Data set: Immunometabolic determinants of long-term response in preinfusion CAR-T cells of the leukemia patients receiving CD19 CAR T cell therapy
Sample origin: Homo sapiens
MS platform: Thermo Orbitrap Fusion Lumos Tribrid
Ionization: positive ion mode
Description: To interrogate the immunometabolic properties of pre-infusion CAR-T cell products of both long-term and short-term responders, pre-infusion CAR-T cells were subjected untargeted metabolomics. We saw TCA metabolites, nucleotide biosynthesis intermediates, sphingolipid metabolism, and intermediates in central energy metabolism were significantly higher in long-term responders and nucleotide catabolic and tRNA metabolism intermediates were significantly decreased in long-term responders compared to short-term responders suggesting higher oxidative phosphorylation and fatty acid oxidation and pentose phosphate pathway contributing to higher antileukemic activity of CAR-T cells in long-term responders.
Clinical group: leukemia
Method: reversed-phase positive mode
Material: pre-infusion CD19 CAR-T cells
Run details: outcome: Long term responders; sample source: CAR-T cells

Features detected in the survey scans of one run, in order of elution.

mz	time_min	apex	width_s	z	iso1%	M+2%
511.0968	1.08	2.5e5	3	-	-	-
113.0960	1.08	2.1e5	35	-	-	-
145.0680	1.09	7.1e5	34	-	-	-
151.0242	1.09	4.9e5	139	-	-	-
347.0943	1.09	4.0e5	4	-	-	-
125.0597	1.09	4.0e5	127	-	-	-
135.1168	1.09	4.0e5	117	-	-	-
127.0753	1.09	4.0e5	119	-	-	-
181.1588	1.09	3.9e5	155	-	-	-
151.0754	1.09	2.7e5	178	-	-	-
156.0655	1.09	2.3e5	117	-	-	-
149.1326	1.09	2.2e5	33	-	-	-
137.1324	1.10	1.0e6	4	-	-	-
482.1981	1.10	7.7e5	4	1	23	-
504.1800	1.10	6.6e5	4	1	26	-
365.1056	1.10	3.6e5	5	-	-	-
862.6993	1.10	2.1e5	6	-	-	-
155.0451	1.10	1.7e5	39	-	-	-
138.0548	1.11	3.7e5	9	-	-	-
146.1176	1.12	4.6e5	4	-	-	-
320.8657	1.12	3.6e5	5	-	-	-
524.8063	1.12	2.6e5	7	-	-	-
127.1117	1.12	2.3e5	176	-	-	-
764.7238	1.12	1.9e5	5	-	-	-
644.7648	1.12	1.7e5	5	-	-	-
404.8478	1.13	5.3e5	7	-	-	-
185.1537	1.13	3.8e5	81	-	-	-
115.0753	1.13	3.0e5	31	-	-	-
188.1031	1.13	3.0e5	3	-	-	-
203.1502	1.13	3.0e5	2	-	-	-
143.0703	1.13	3.0e5	30	-	-	-
173.0420	1.13	2.3e5	6	-	-	-
1054.3413	1.13	2.0e5	4	-	-	-
332.0954	1.14	2.5e5	6	-	-	-
1032.3597	1.14	1.8e5	5	-	-	-
214.0512	1.15	8.3e5	4	2	21	-
193.9301	1.15	3.8e5	7	-	-	-
379.0846	1.15	3.1e5	4	-	-	-
172.9522	1.15	2.6e5	23	-	-	-
244.0793	1.15	1.7e5	2	-	-	-
393.0833	1.16	7.9e5	15	-	-	-
449.0771	1.16	3.7e5	4	-	-	-
589.0442	1.16	3.5e5	5	-	-	-
405.0094	1.16	3.2e5	15	-	-	-
215.9117	1.16	2.0e5	20	-	-	-
376.0955	1.16	1.8e5	6	-	-	-
184.9697	1.16	1.7e5	12	-	-	-
611.0260	1.17	2.9e5	5	-	-	-
137.0960	1.17	2.4e5	30	-	-	-
177.0398	1.17	1.7e5	13	-	-	-
160.0604	1.17	1.7e5	48	-	-	-
113.0345	1.18	8.4e5	17	-	-	-
335.0949	1.18	6.5e5	5	-	-	-
169.0346	1.18	4.6e5	115	-	-	-
141.0910	1.18	3.8e5	115	-	-	-
167.1430	1.18	2.2e5	28	-	-	-
196.9325	1.18	1.8e5	14	-	-	-
178.0718	1.18	1.6e5	7	-	-	-
143.0815	1.19	1.5e6	15	-	-	-
141.9586	1.19	1.4e6	7	-	-	-
137.1324	1.19	1.1e6	8	-	-	-
195.1380	1.19	4.8e5	116	-	-	-
487.9822	1.19	4.5e5	2	-	-	-
161.0920	1.19	2.9e5	7	-	-	-
448.1180	1.19	2.0e5	17	-	-	-
537.1662	1.19	2.0e5	15	-	-	-
368.0230	1.20	8.6e5	3	-	-	-
139.9821	1.20	5.4e5	9	-	-	-
605.0230	1.20	5.0e5	6	-	-	-
183.1017	1.20	2.2e5	32	-	-	-
171.1015	1.20	2.2e5	33	-	-	-
395.0798	1.20	1.8e5	18	-	-	-
171.0763	1.21	4.9e5	191	-	-	-
198.0874	1.21	4.1e5	3	-	-	-
137.0594	1.21	4.1e5	177	-	-	-
647.1113	1.21	3.7e5	2	-	-	-
310.1141	1.21	2.0e5	28	-	-	-
197.1172	1.21	1.9e5	20	-	-	-
343.1237	1.22	1.6e6	3	-	-	-
688.1571	1.22	1.2e6	2	1	18	-
827.1803	1.22	1.1e6	3	1	25	-
261.0371	1.22	1.1e6	4	-	-	-
275.9928	1.22	8.9e5	4	-	-	-
342.1396	1.22	8.8e5	3	-	-	-
200.0442	1.22	8.7e5	3	-	-	-
765.1800	1.22	8.6e5	3	-	-	-
495.0198	1.22	8.6e5	4	-	-	-
289.0919	1.22	6.8e5	4	-	-	-
115.0501	1.22	5.5e5	31	-	-	-
191.0390	1.22	5.3e5	3	-	-	-
710.1393	1.22	5.2e5	4	-	-	-
180.0868	1.22	4.8e5	3	-	-	-
109.0283	1.22	4.7e5	4	-	-	-
367.0817	1.22	4.3e5	3	-	-	-
387.0402	1.22	4.1e5	4	-	-	-
767.1791	1.22	4.1e5	2	-	-	-
169.1222	1.22	3.9e5	66	-	-	-
431.0720	1.22	3.8e5	3	-	-	-
821.1641	1.22	3.8e5	2	-	-	-
396.0348	1.22	3.6e5	4	-	-	-
783.2173	1.22	3.6e5	2	-	-	-
198.0972	1.22	3.4e5	4	-	-	-
443.0487	1.22	3.3e5	3	-	-	-
163.0600	1.22	3.3e5	4	-	-	-
501.0385	1.22	3.0e5	4	-	-	-
947.1381	1.22	2.8e5	4	-	-	-
255.1775	1.22	2.7e5	114	-	-	-
837.1352	1.22	2.7e5	2	-	-	-
202.0881	1.22	2.5e5	3	-	-	-
259.0813	1.22	2.4e5	2	-	-	-
435.0174	1.22	2.4e5	2	-	-	-
307.1026	1.22	2.3e5	3	-	-	-
225.0160	1.22	2.2e5	3	-	-	-
109.0647	1.22	2.1e5	176	-	-	-
183.0765	1.22	1.9e5	131	-	-	-
114.0913	1.22	1.7e5	30	-	-	-
603.2044	1.23	1.5e6	4	1	25	-
423.0644	1.23	1.3e6	4	1	13	26
145.0496	1.23	1.2e6	4	-	-	-
388.1814	1.23	8.6e5	4	-	-	-
427.0760	1.23	8.4e5	4	1	20	-
178.2831	1.23	8.3e5	4	-	-	-
362.0975	1.23	7.9e5	3	-	-	-
129.0658	1.23	6.7e5	39	-	-	-
479.0474	1.23	6.6e5	4	-	-	-
109.1011	1.23	5.3e5	30	-	-	-
433.0197	1.23	5.3e5	4	-	-	-
125.0363	1.23	5.1e5	10	-	-	-
173.0920	1.23	4.4e5	193	-	-	-
369.0293	1.23	3.4e5	4	-	-	-
463.0699	1.23	3.3e5	3	-	-	-
433.0930	1.23	3.0e5	3	-	-	-
397.0422	1.23	2.9e5	3	-	-	-
142.0499	1.23	2.8e5	177	-	-	-
211.5521	1.23	2.8e5	3	-	-	-
129.0909	1.23	2.7e5	34	-	-	-
200.1727	1.23	2.1e5	28	-	-	-
543.0231	1.23	1.9e5	4	-	-	-
144.1019	1.23	1.9e5	6	-	-	-
179.1431	1.23	1.8e5	110	-	-	-
201.0870	1.23	1.7e5	41	-	-	-
348.0704	1.24	3.4e5	4	-	-	-
204.0865	1.24	3.3e5	7	-	-	-
321.2277	1.24	3.0e5	43	-	-	-
153.0659	1.24	2.9e5	168	-	-	-
274.0924	1.24	2.8e5	4	-	-	-
151.1118	1.24	2.4e5	136	-	-	-
183.1381	1.24	2.3e5	29	-	-	-
314.0851	1.24	2.1e5	3	-	-	-
175.1077	1.24	1.9e5	9	-	-	-
155.1431	1.24	1.8e5	72	-	-	-
219.1743	1.24	1.8e5	17	-	-	-
135.9453	1.25	7.1e5	14	-	-	-
113.9636	1.25	6.6e5	10	-	-	-
126.0549	1.25	6.4e5	10	-	-	-
155.0703	1.25	3.3e5	178	-	-	-
462.1468	1.25	2.7e5	76	-	-	-
186.0762	1.25	2.3e5	11	-	-	-
473.1197	1.25	2.1e5	2	-	-	-
667.0833	1.25	1.8e5	3	-	-	-
159.1127	1.26	1.6e6	33	-	-	-
630.0707	1.26	1.6e6	7	1	22	-
608.0891	1.26	1.3e6	5	1	15	-
652.0529	1.26	7.5e5	7	1	21	-
426.9914	1.26	5.6e5	7	-	-	-
165.0658	1.26	2.5e5	103	-	-	-
164.0566	1.26	2.3e5	103	-	-	-
138.0549	1.27	4.2e5	24	-	-	-
674.0344	1.27	2.8e5	5	-	-	-
549.9718	1.27	2.3e5	3	-	-	-
724.9818	1.27	1.7e5	3	-	-	-
159.9691	1.28	5.9e5	14	-	-	-
207.0529	1.28	4.4e5	3	-	-	-
122.0713	1.28	2.3e5	4	-	-	-
382.8657	1.29	3.7e5	10	-	-	-
176.9721	1.29	3.0e5	5	-	-	-
143.9968	1.29	2.9e5	10	-	-	-
577.1264	1.29	1.9e5	20	-	-	-
259.2452	1.30	3.8e5	5	-	-	-
172.9770	1.30	3.1e5	11	-	-	-
582.0610	1.31	9.6e5	6	1	21	-
262.9070	1.31	5.2e5	10	-	-	-
164.9299	1.31	4.3e5	10	-	-	-
604.0430	1.31	3.3e5	5	-	-	-
130.9818	1.31	3.1e5	11	-	-	-
149.9611	1.31	2.7e5	8	-	-	-
168.0134	1.31	1.7e5	5	-	-	-
137.1324	1.32	1.0e6	4	-	-	-
157.0607	1.32	2.8e5	122	-	-	-
153.9978	1.34	2.6e5	12	-	-	-
138.0660	1.34	1.7e5	36	-	-	-
113.9636	1.35	6.9e5	5	-	-	-
178.2851	1.35	4.6e5	4	-	-	-
133.1011	1.35	1.7e5	61	-	-	-
157.0107	1.36	8.5e5	4	-	-	-
113.1072	1.36	7.0e5	24	-	-	-
115.0865	1.36	5.2e5	81	-	-	-
178.9928	1.36	3.4e5	4	-	-	-
201.0159	1.36	2.5e5	4	-	-	-
202.0887	1.36	1.7e5	10	-	-	-
